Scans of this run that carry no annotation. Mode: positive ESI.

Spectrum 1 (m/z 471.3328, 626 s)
Mass: 230.2469; 329.3019; 330.2704; 343.2104; 379.7278; 390.9783; 426.2482; 452.2866; 459.8497; 468.3800; 468.9707; 469.2356; 469.4486; 471.3276
Abund: 4.1; 6.0; 8.2; 4.7; 5.1; 3.7; 3.5; 4.7; 5.3; 5.7; 6.6; 4.3; 3.7; 100.0

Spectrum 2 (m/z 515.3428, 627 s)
Mass: 127.0378; 158.1224; 159.9621; 167.0083; 171.0293; 188.9649; 197.1235; 200.9664; 206.0017; 212.0280; 253.1446; 256.2695; 257.2660; 283.2516; 416.7916; 426.9266; 483.3604; 483.4862; 499.0060; 512.2827; 512.3823; 513.3232
Abund: 50.0; 56.7; 53.3; 38.3; 40.0; 45.0; 35.0; 43.3; 31.7; 41.7; 31.7; 45.0; 61.6; 35.0; 33.3; 58.4; 43.3; 33.3; 33.3; 33.3; 36.7; 100.0

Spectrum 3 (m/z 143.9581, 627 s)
Mass: 121.5148; 121.7304; 121.9652; 131.9598
Abund: 3.6; 5.6; 100.0; 36.6

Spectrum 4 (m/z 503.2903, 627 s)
Mass: 82.9459; 117.0888; 362.2702; 399.2370; 457.2675; 458.2821; 462.4335; 501.3225; 501.4053
Abund: 34.8; 34.8; 29.0; 46.4; 97.1; 63.8; 37.7; 100.0; 46.4

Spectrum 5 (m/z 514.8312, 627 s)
Mass: 83.0841; 101.0466; 117.0724; 121.0296; 145.0483; 192.0540; 207.0691; 254.2619; 256.2639; 276.1077; 283.2679; 304.9731; 322.1600; 381.0271; 411.2637; 412.4188; 431.2229; 451.3297; 452.2583; 469.3156; 478.3364; 495.3049
Abund: 100.0; 54.2; 91.7; 70.8; 54.2; 50.0; 41.7; 50.0; 37.5; 45.8; 37.5; 54.2; 56.2; 41.7; 37.5; 70.8; 41.7; 68.8; 41.7; 41.7; 79.2; 45.8

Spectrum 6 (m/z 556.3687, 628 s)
Mass: 87.0430; 133.0989; 190.9029; 204.1327; 216.9163; 254.1578; 293.2023; 295.2567; 344.4084; 355.2504; 375.2620; 418.9795; 457.2805; 513.0343; 514.8281; 553.3001; 553.3485; 553.8593; 554.3372; 554.4242; 554.8380; 556.3659
Abund: 76.4; 29.0; 28.0; 28.0; 23.7; 24.7; 26.9; 33.3; 23.7; 33.3; 26.9; 24.7; 31.2; 38.7; 22.6; 30.1; 69.9; 31.2; 64.5; 57.0; 44.1; 100.0

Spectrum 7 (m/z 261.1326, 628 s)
Mass: 91.9744; 261.1304
Abund: 5.6; 100.0

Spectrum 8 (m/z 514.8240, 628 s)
Mass: 127.0382; 174.9721; 176.9673; 238.9879; 250.0711; 256.2579; 264.2670; 283.2633; 291.0032; 348.9866; 363.7875; 399.1955; 445.3177; 464.9706; 467.2863; 469.3105; 477.0086; 511.3992; 512.3748; 512.5089; 513.0699
Abund: 100.0; 48.3; 56.9; 56.9; 43.1; 27.6; 58.6; 87.9; 44.8; 65.6; 34.5; 50.0; 56.9; 43.1; 39.7; 34.5; 29.3; 41.4; 65.6; 60.4; 31.0

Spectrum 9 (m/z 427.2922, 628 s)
Mass: 91.0394; 133.0836; 165.0867; 175.1105; 189.1208; 303.2354; 381.2530; 425.2171; 425.4105
Abund: 51.1; 51.1; 53.2; 66.0; 36.2; 53.2; 51.1; 89.4; 100.0

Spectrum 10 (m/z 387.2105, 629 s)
Mass: 111.0872; 301.0011; 339.3288; 340.2295; 341.1861; 356.7013; 385.2591; 385.2930
Abund: 48.1; 32.4; 18.5; 30.6; 19.4; 23.1; 100.0; 37.0

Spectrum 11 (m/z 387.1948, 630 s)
Mass: 295.1796; 341.1929; 345.1284; 385.2532; 387.1987
Abund: 9.3; 15.5; 5.7; 41.6; 100.0

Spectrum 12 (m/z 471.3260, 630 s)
Mass: 256.2576; 283.0972; 336.9739; 407.1931; 408.7013; 422.3306; 427.2596; 428.9398; 451.3647; 469.2363; 469.3088; 469.3442; 469.3936; 469.4380; 471.3327
Abund: 7.0; 3.7; 3.7; 7.2; 3.5; 6.6; 4.2; 3.9; 3.7; 8.8; 6.3; 10.5; 4.4; 3.9; 100.0

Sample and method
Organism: Homo sapiens
MS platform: maXis impact HD
Material: stool (fecal swab)
Extract: 90% ethanol-water
Method: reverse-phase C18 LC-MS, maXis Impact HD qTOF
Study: American Gut Phase 1 - Metabolomics
